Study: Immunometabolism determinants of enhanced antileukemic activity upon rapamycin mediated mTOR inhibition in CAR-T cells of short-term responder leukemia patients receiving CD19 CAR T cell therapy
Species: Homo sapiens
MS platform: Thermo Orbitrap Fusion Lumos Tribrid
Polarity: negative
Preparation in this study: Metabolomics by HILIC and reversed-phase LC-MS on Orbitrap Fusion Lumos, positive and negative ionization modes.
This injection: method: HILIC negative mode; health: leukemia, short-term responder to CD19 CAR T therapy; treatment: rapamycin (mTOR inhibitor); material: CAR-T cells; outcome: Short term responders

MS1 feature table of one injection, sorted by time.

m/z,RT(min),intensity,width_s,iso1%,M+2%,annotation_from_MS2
356.1716,1.62,1.2e6,4,18,-,C17H26NO7-
221.1547,1.62,1.2e6,5,13,-,
110.9759,1.62,8.5e5,5,-,-,
115.0037,1.63,7.4e5,6,-,-,C4H3O4-
242.1762,1.67,7.1e5,4,16,-,
290.9687,1.69,1.2e6,13,13,-,
146.9660,1.71,2.9e6,9,-,-,
161.9136,1.71,8.1e5,11,-,-,
171.0121,1.81,5.9e5,7,10,-,C7H7O3S-
242.1762,1.85,4.3e6,5,13,1,
73.0295,1.85,8.5e5,20,4,-,
158.9391,1.86,7.2e6,9,-,-,
155.0018,1.87,1.7e6,16,-,-,
173.1183,1.89,5.8e5,10,10,-,
155.0018,1.90,1.7e6,2,-,-,
303.1813,1.90,5.5e5,6,12,-,C15H27O6-
143.0714,1.98,5.5e5,11,8,-,C7H11O3-
132.0762,1.99,3.1e6,4,-,-,
155.0018,1.99,1.8e6,8,3,-,
158.9391,2.00,8.7e6,9,-,-,
228.1605,2.01,6.3e5,7,12,-,C12H22NO3-
289.1656,2.06,5.4e5,7,12,-,C14H25O6-
297.1343,2.07,3.6e6,10,15,2,C15H21O6-
179.0544,2.08,6.4e5,53,-,-,
158.9391,2.11,9.3e6,6,-,-,
155.0018,2.11,1.7e6,5,-,-,
117.9287,2.11,1.1e6,5,-,-,
85.0044,2.15,1.4e6,9,2,-,C2HN2O2-
357.1556,2.15,9.1e5,8,18,-,C17H25O8-
158.9391,2.16,9.8e6,8,-,-,
102.0098,2.19,7.9e5,3,-,-,
141.0169,2.20,2.1e6,19,-,-,
117.9287,2.21,1.1e6,6,-,-,
155.0018,2.24,1.8e6,5,-,-,
119.0170,2.25,1.1e6,90,-,-,
117.9287,2.26,1.1e6,3,-,-,
158.9391,2.32,9.8e6,24,-,-,
117.9287,2.36,1.2e6,9,-,-,
155.0018,2.38,1.8e6,9,-,-,
121.0295,2.43,6.2e5,23,-,-,
117.9287,2.47,1.2e6,11,-,-,
155.0018,2.48,1.8e6,9,-,-,
112.9856,2.51,1.2e7,13,-,-,C2F3O2-
75.0088,2.55,1.1e6,44,-,-,
111.0201,2.57,2.5e6,6,4,-,
261.1343,2.59,1.3e6,13,13,-,C12H21O6-
147.0299,2.62,6.0e5,18,-,-,
117.9287,2.65,1.1e6,4,-,-,
207.0510,2.65,8.9e5,15,-,-,C7H11O7-
112.9857,2.66,1.2e7,5,-,-,C2F3O2-
73.0295,2.67,8.3e5,109,-,-,
129.0557,2.68,1.1e6,51,-,-,C6H9O3-
155.0018,2.71,1.7e6,13,-,-,
149.0608,2.71,6.0e5,7,14,-,
113.0244,2.71,5.8e5,6,-,-,
158.9391,2.80,9.9e6,19,-,-,
119.9761,2.80,1.2e6,18,-,-,
112.9857,2.83,1.1e7,3,-,-,
131.0350,2.83,9.6e5,7,-,-,
117.9287,2.86,1.2e6,13,-,-,
131.0350,2.88,1.1e6,3,-,-,
155.0018,2.91,1.6e6,3,-,-,
117.9287,2.91,1.3e6,3,-,-,
85.0044,2.92,1.5e6,8,-,-,C2HN2O2-
102.0098,2.92,9.2e5,9,-,-,
93.0095,2.92,5.3e5,5,-,-,
131.0350,2.94,1.3e6,3,-,-,
155.0018,2.98,1.5e6,7,-,-,
89.0245,2.98,1.3e6,88,-,-,C3H5O3-
117.9287,2.99,1.2e6,20,-,-,
112.9857,3.00,1.2e7,11,-,-,
213.0171,3.00,1.3e6,42,-,-,
177.0405,3.01,9.8e5,42,8,-,
85.0295,3.01,6.4e5,42,-,-,
131.0350,3.03,1.6e6,7,-,-,
87.0088,3.04,1.9e6,51,-,-,C3H3O3-
149.0456,3.04,7.0e5,40,7,-,
115.0401,3.04,5.9e5,11,-,-,
113.0244,3.06,2.4e6,16,6,-,
80.9168,3.06,1.7e6,3,-,-,
78.9189,3.06,1.6e6,3,-,-,
116.9286,3.08,8.7e6,4,-,-,
158.9391,3.10,9.3e6,9,-,-,
113.0244,3.11,2.5e6,30,-,-,
80.9168,3.12,3.3e6,4,-,-,
78.9189,3.12,3.1e6,4,-,-,
141.0169,3.13,1.8e6,5,-,-,C4H6NaO4-
155.0018,3.15,1.4e6,10,-,-,
89.0244,3.16,1.3e6,141,4,-,C3H5O3-
80.9168,3.22,5.4e6,7,-,-,
78.9189,3.22,4.8e6,13,-,-,
158.9391,3.23,9.1e6,8,-,-,
80.9169,3.25,4.6e6,3,-,-,
102.0098,3.26,1.0e6,2,-,-,
353.0491,3.31,1.4e6,19,21,4,
155.0018,3.32,1.4e6,8,-,-,
117.9287,3.33,1.1e6,7,-,-,
158.9391,3.40,9.6e6,5,-,-,
122.0329,3.43,5.3e5,88,-,-,
141.0169,3.46,1.8e6,5,-,-,
85.0044,3.48,1.7e6,12,-,-,C2HN2O2-
93.0094,3.48,5.7e5,2,-,-,C4HN2O-
117.9287,3.50,1.1e6,105,-,-,
119.0170,3.56,9.4e5,38,-,-,
141.0169,3.57,1.7e6,13,-,-,
158.9391,3.69,8.9e6,5,-,-,
155.0018,3.70,1.5e6,20,-,-,
122.9758,3.73,1.3e6,13,-,-,C2H3O4S-
116.9286,3.75,8.4e6,5,-,-,
158.9391,3.76,9.2e6,44,-,-,
447.1346,3.76,7.9e5,12,22,-,
141.0170,3.77,1.6e6,4,-,-,
155.0018,3.77,1.6e6,4,-,-,
246.0465,3.79,7.0e5,59,-,-,
122.9758,3.80,1.6e6,4,-,-,C2H3O4S-
92.0587,3.81,2.8e6,54,7,-,
165.0467,3.82,1.4e6,54,-,-,
333.0029,3.83,8.7e5,53,20,-,
164.0434,3.85,1.6e7,55,-,-,
155.0018,3.99,1.6e6,27,-,-,
129.0557,4.06,1.2e6,64,-,-,C6H9O3-
116.9286,4.09,7.4e6,4,-,-,
116.9286,4.16,7.5e6,3,-,-,
112.9857,4.23,1.2e7,76,-,-,C2F3O2-
122.0840,4.26,1.5e6,5,-,-,
93.0094,4.26,5.2e5,5,-,-,C4HN2O-
129.0557,4.29,1.0e6,18,-,-,
141.0169,4.33,1.7e6,44,-,-,
119.0170,4.34,9.8e5,56,-,-,
160.9356,4.43,1.4e6,62,-,-,
112.9856,4.45,1.1e7,6,-,-,
122.0841,4.47,5.6e6,2,-,-,
158.9391,4.49,8.1e6,28,-,-,
116.9287,4.54,7.4e6,2,-,-,
122.0841,4.54,6.9e6,2,-,-,
122.9759,4.54,4.6e6,2,-,-,C2H3O4S-
141.0169,4.57,1.7e6,14,-,-,
155.0018,4.64,1.6e6,11,-,-,
116.9286,4.70,6.6e6,3,-,-,
122.9758,4.70,4.9e6,3,-,-,C2H3O4S-
112.9856,4.71,1.1e7,5,-,-,
122.0841,4.72,7.1e6,2,-,-,
155.0018,4.75,1.5e6,3,-,-,
122.0841,4.78,7.2e6,3,-,-,
116.9287,4.78,6.4e6,2,-,-,
122.9758,4.78,5.1e6,2,-,-,C2H3O4S-
122.0840,4.83,7.5e6,7,-,-,
155.0018,4.83,1.4e6,4,-,-,
112.9857,4.84,1.1e7,6,-,-,
122.0840,4.91,7.8e6,6,-,-,
112.9857,4.96,1.1e7,30,-,-,C2F3O2-
155.0018,5.01,1.3e6,9,-,-,
155.0018,5.09,1.2e6,3,-,-,
85.0044,5.13,1.2e6,42,-,-,C2HN2O2-
178.0510,5.19,1.0e6,38,-,-,4-Acetamidobenzoic acid; C9H9NO3 [M-H]-
85.0044,5.26,1.4e6,35,-,-,C2HN2O2-
102.0098,5.26,1.0e6,4,5,-,
158.9391,5.29,5.8e6,19,-,-,
750.5449,5.31,1.1e6,15,44,15,C43H78NO7P [M-H]-
748.5293,5.31,7.1e5,23,46,-,C43H76NO7P [M-H]-
119.0170,5.34,7.4e5,23,-,-,
243.0622,5.40,2.1e6,12,9,1,
122.9757,5.41,7.5e6,96,-,-,C2H3O4S-
134.0472,5.41,9.1e5,7,-,-,
112.9857,5.42,1.0e7,4,-,-,C2F3O2-
94.9808,5.45,7.1e5,237,-,-,CH3O3S-
722.5140,5.49,1.3e6,15,46,13,C41H74NO7P [M-H]-
134.0473,5.50,1.1e6,10,6,-,
326.1107,5.50,6.9e5,14,14,-,
122.0840,5.51,1.4e7,41,6,1,
87.0088,5.51,7.4e5,9,-,-,C3H3O3-
135.0312,5.66,1.5e7,13,6,-,C5H3N4O-
119.0170,5.86,7.7e5,12,-,-,
766.5404,5.90,1.3e6,15,48,-,
792.5762,6.01,6.1e5,13,51,-,
155.0018,6.07,1.5e6,53,-,-,
158.9391,6.19,6.0e6,59,-,-,
744.5561,6.35,8.1e5,20,49,12,
155.0018,6.37,1.6e6,18,-,-,
158.9391,6.48,5.7e6,5,-,-,
112.9856,6.63,1.1e7,25,-,-,
85.0044,6.63,1.0e6,60,-,-,C2HN2O2-
141.0169,6.64,1.8e6,61,5,-,
155.0018,6.64,1.6e6,18,-,-,
158.9391,6.69,5.0e6,7,-,-,
141.0170,6.72,1.9e6,5,-,-,
141.0170,6.79,1.9e6,4,-,-,
87.0088,6.80,3.0e6,49,-,-,C3H3O3-
158.9391,6.81,4.7e6,3,-,-,
122.9758,6.81,2.6e6,22,-,-,C2H3O4S-
155.0018,6.81,1.6e6,4,-,-,
87.0088,6.89,3.5e6,5,1,-,C3H3O3-
155.0018,6.91,1.6e6,12,-,-,
141.0171,6.96,2.0e6,49,-,-,
87.0088,6.97,3.7e6,4,-,-,C3H3O3-
157.0619,6.99,6.9e5,31,-,-,C6H9N2O3-
119.0170,7.01,1.3e6,124,-,-,
73.0295,7.04,8.8e5,293,-,-,
87.0088,7.08,4.0e6,8,-,-,C3H3O3-
117.0193,7.11,1.0e6,25,-,-,
99.0088,7.13,8.5e5,26,-,-,C4H3O3-
87.0090,7.15,3.8e6,3,-,-,C3H3O3-
122.9757,7.16,1.5e6,26,-,-,C2H3O4S-
117.0193,7.16,1.0e6,8,-,-,
112.9856,7.16,7.1e6,36,-,-,C2F3O2-
87.0088,7.16,3.8e6,5,-,-,C3H3O3-
158.9391,7.16,2.6e6,8,-,-,
87.0088,7.22,3.9e6,11,-,-,C3H3O3-
159.0299,7.25,8.2e5,52,-,-,
99.0088,7.27,9.5e5,30,-,-,C4H3O3-
155.0018,7.28,1.2e6,17,-,-,
117.0193,7.28,1.1e6,21,-,-,
177.0405,7.28,5.3e5,58,-,-,
291.9887,7.28,5.3e5,29,11,-,
240.9697,7.34,6.9e5,27,-,-,
234.9759,7.35,9.9e5,34,6,38,
217.0030,7.40,1.9e6,43,-,-,
87.0088,7.46,2.7e6,18,-,-,C3H3O3-
158.9391,7.56,1.8e6,22,-,-,
146.9660,7.58,5.2e5,48,-,-,
157.0367,7.65,1.4e6,7,5,-,
141.0170,7.84,1.1e6,3,-,-,
141.0170,7.94,8.8e5,9,-,-,
761.5823,8.06,1.4e6,4,46,11,
141.0170,8.20,9.6e5,11,-,-,
124.9914,8.25,2.0e6,9,2,5,C2H5O4S-
141.0170,8.27,9.6e5,4,-,-,
172.9579,8.40,5.6e5,23,-,-,
141.0170,8.43,1.0e6,14,-,-,
158.9391,8.51,1.9e6,45,-,-,
263.9499,8.55,9.2e5,3,12,30,
134.8947,8.56,1.3e7,3,-,-,
267.0734,8.56,1.2e7,4,11,1,
136.8918,8.56,4.2e6,4,-,-,
303.0502,8.56,2.9e6,2,10,31,
197.8080,8.56,1.8e6,3,-,-,
135.8948,8.56,1.5e6,2,5,29,
195.8110,8.56,1.5e6,3,-,-,
92.9281,8.56,9.5e5,3,-,-,
153.8686,8.56,8.5e5,3,-,-,
199.8050,8.56,7.7e5,3,-,-,
132.9003,8.56,6.5e5,3,-,-,
94.9251,8.56,5.7e5,3,-,-,
170.8332,8.56,5.6e5,3,-,-,
255.8222,8.58,1.2e6,4,-,-,
257.8192,8.58,1.1e6,4,-,-,
156.9124,8.69,7.8e5,4,-,-,
158.9101,8.69,5.9e5,5,-,-,
72.9431,8.70,5.3e5,14,-,-,
158.9101,8.73,7.2e5,26,2,22,
158.9391,8.74,1.4e6,10,-,-,
70.9461,8.74,6.1e5,14,-,-,
156.9123,8.75,9.7e5,14,-,-,
257.8192,8.76,1.2e6,13,-,-,
255.8222,8.76,1.2e6,13,-,-,
134.8947,8.82,1.4e7,9,-,-,
136.8918,8.82,5.0e6,9,-,-,
195.8111,8.82,2.1e6,9,-,-,
135.8948,8.82,1.6e6,9,7,34,
153.8687,8.82,1.3e6,10,-,-,
199.8050,8.82,1.2e6,9,2,-,
155.8658,8.82,8.7e5,11,-,-,
132.9003,8.82,7.1e5,9,-,-,
92.9281,8.83,1.3e6,8,-,-,
170.8333,8.83,5.4e5,7,-,-,
144.8697,8.83,5.2e5,8,-,-,
94.9251,8.84,9.5e5,8,-,-,
194.9060,8.84,7.7e5,5,-,-,
263.9498,8.84,6.7e5,14,-,-,
197.8080,8.86,2.5e6,9,2,-,
134.8948,8.98,3.7e6,4,-,-,
116.9286,8.98,3.0e6,4,-,-,
156.9124,8.99,6.8e5,54,-,-,
136.8918,9.00,1.7e6,8,-,-,
116.9285,9.06,3.4e6,33,0,-,
85.0044,9.13,8.4e5,23,2,-,C2HN2O2-
131.0350,9.15,6.1e5,4,5,-,C5H7O4-
215.0327,9.17,1.4e6,9,7,33,
103.0037,9.21,1.9e6,7,3,1,C3H3O4-
112.9856,9.26,3.0e6,3,-,-,C2F3O2-
158.9391,9.28,1.3e6,8,-,-,
155.0018,9.31,5.2e5,29,-,-,
171.0663,9.32,6.2e5,3,8,-,
155.0018,9.37,5.6e5,2,-,-,
119.0170,9.39,7.1e5,23,-,-,
286.9119,9.42,9.1e5,31,-,-,
208.9345,9.43,1.7e6,48,-,-,
158.9391,9.43,1.3e6,4,-,-,
210.9313,9.43,9.1e5,40,-,-,
141.0169,9.45,1.9e6,16,-,-,
232.9247,9.48,8.3e5,37,-,-,
158.9391,9.52,1.3e6,24,2,-,
134.8947,9.59,1.0e6,5,-,-,
112.9857,9.61,3.4e6,36,-,-,C2F3O2-
287.9942,9.62,4.6e6,12,-,-,
223.0337,9.62,5.6e5,10,10,30,
165.0750,9.63,3.6e7,8,9,-,
148.0486,9.63,1.2e6,8,-,-,
353.1394,9.63,9.0e5,7,17,-,
164.0719,9.64,5.8e5,8,-,-,
116.9286,9.67,3.0e6,19,-,-,
247.0781,9.67,1.8e6,11,11,1,
288.9957,9.67,6.3e5,12,12,-,
119.0350,9.68,8.1e5,44,-,-,
194.9059,9.71,8.9e5,28,-,-,
146.9660,9.72,5.4e5,14,-,-,
119.0350,9.76,6.4e5,9,-,-,
141.0170,9.81,2.0e6,6,-,-,
267.0656,9.82,2.0e6,8,9,4,C8H15N2O6S-
217.0030,9.82,8.3e5,14,-,-,
172.9579,9.83,1.1e6,13,-,-,
146.9660,9.83,6.4e5,7,-,-,
98.9720,9.83,5.6e5,9,-,-,
156.9908,9.91,7.4e7,5,5,8,
142.9753,9.91,4.9e6,5,3,8,
352.9449,9.91,4.5e6,5,8,20,
254.9679,9.91,2.1e6,4,6,14,
450.9222,9.91,1.9e6,5,12,26,
548.8995,9.91,6.6e5,5,13,38,
338.9293,9.91,5.5e5,5,9,21,
119.0170,9.97,5.2e5,25,-,-,
141.0170,10.06,2.6e6,20,-,-,
146.9660,10.15,7.3e5,24,-,-,
89.0246,10.17,1.1e6,3,-,-,C3H5O3-
116.9286,10.21,1.8e6,20,-,-,
119.0350,10.22,5.9e5,4,-,-,
196.9943,10.28,5.3e5,26,-,-,
251.0707,10.29,2.1e6,12,8,5,C8H15N2O5S-
172.9579,10.29,1.7e6,25,-,-,
217.0030,10.30,1.1e6,26,-,-,
232.9247,10.30,6.6e5,22,-,-,
141.0170,10.32,2.7e6,10,-,-,
116.9287,10.33,1.6e6,3,-,-,
75.0089,10.33,5.4e5,3,-,-,
141.0170,10.34,2.9e6,2,-,-,
98.9720,10.37,7.4e5,5,-,-,
215.0327,10.39,1.8e6,7,6,33,
112.9856,10.40,2.9e6,29,-,-,C2F3O2-
242.0518,10.40,1.1e6,6,7,2,
287.9942,10.41,3.6e6,4,13,2,
75.0087,10.41,5.7e5,7,-,-,
187.0976,10.41,5.4e5,2,8,-,
96.9763,10.42,5.4e5,11,-,-,
124.1219,10.42,1.5e7,4,5,1,
304.1853,10.42,1.5e6,2,12,-,
119.0170,10.42,1.5e6,8,-,-,
89.0244,10.42,1.5e6,17,3,-,C3H5O3-
113.0244,10.42,6.1e5,4,-,-,
101.0245,10.42,5.5e5,3,4,-,
206.1249,10.43,6.4e6,3,7,1,
271.2330,10.43,7.4e5,2,-,-,
221.0307,10.43,6.9e5,3,-,-,
370.1311,10.44,1.2e6,3,12,-,
288.1281,10.44,1.2e6,4,9,-,
452.1346,10.44,9.5e5,3,15,-,
534.1379,10.44,6.2e5,3,16,-,
179.0561,10.45,1.5e6,4,6,-,
119.0350,10.45,1.3e6,14,-,-,
141.0040,10.46,6.2e5,8,-,-,
127.0013,10.49,1.6e7,6,3,1,
291.0075,10.49,6.9e6,5,7,2,
373.0106,10.49,5.5e6,5,9,2,
209.0043,10.49,2.5e6,6,8,-,
619.0207,10.49,7.0e5,6,20,-,
141.0168,10.50,5.7e8,6,5,1,
305.0231,10.50,1.5e8,5,9,2,
387.0262,10.50,1.1e8,5,11,2,
223.0199,10.50,8.8e7,5,7,1,
469.0292,10.50,5.1e7,5,13,3,
551.0325,10.50,2.7e7,5,15,3,
633.0363,10.50,1.2e7,5,17,4,
715.0396,10.50,6.7e6,5,20,4,
455.0140,10.50,2.5e6,5,13,-,
797.0427,10.50,2.0e6,5,21,10,
537.0170,10.50,1.4e6,5,15,-,
124.0017,10.52,1.0e6,6,-,-,
89.0244,10.56,7.4e5,10,-,-,C3H5O3-
206.0104,10.57,3.0e6,4,5,4,
119.0170,10.57,1.9e6,6,4,4,
179.0382,10.57,1.1e6,14,-,-,C6H11O4S-
370.0167,10.57,7.3e5,4,9,3,
288.0135,10.57,6.0e5,4,-,-,
452.0200,10.57,5.8e5,5,13,-,
124.0074,10.58,1.9e7,3,2,5,C2H7NO3S [M-H]-
221.0307,10.58,2.2e6,6,3,-,
79.9574,10.58,1.2e6,3,-,-,
271.0040,10.58,7.2e5,3,-,-,
208.9849,10.59,6.4e5,3,-,-,
87.0088,10.61,7.6e5,9,4,-,C3H3O3-
233.0779,10.63,5.9e5,5,8,-,
196.9943,10.63,5.7e5,10,-,-,
143.9912,10.63,5.2e5,3,-,-,
172.9579,10.66,8.3e5,6,-,-,
146.9659,10.66,7.9e5,5,-,-,
128.0353,10.68,2.0e6,5,5,-,C5H6NO3-
307.0326,10.68,8.9e5,3,-,-,
265.0780,10.71,8.1e6,5,8,2,
309.0420,10.71,3.2e6,5,8,2,
203.0475,10.71,1.0e6,6,-,-,
121.0443,10.72,1.5e8,4,5,1,
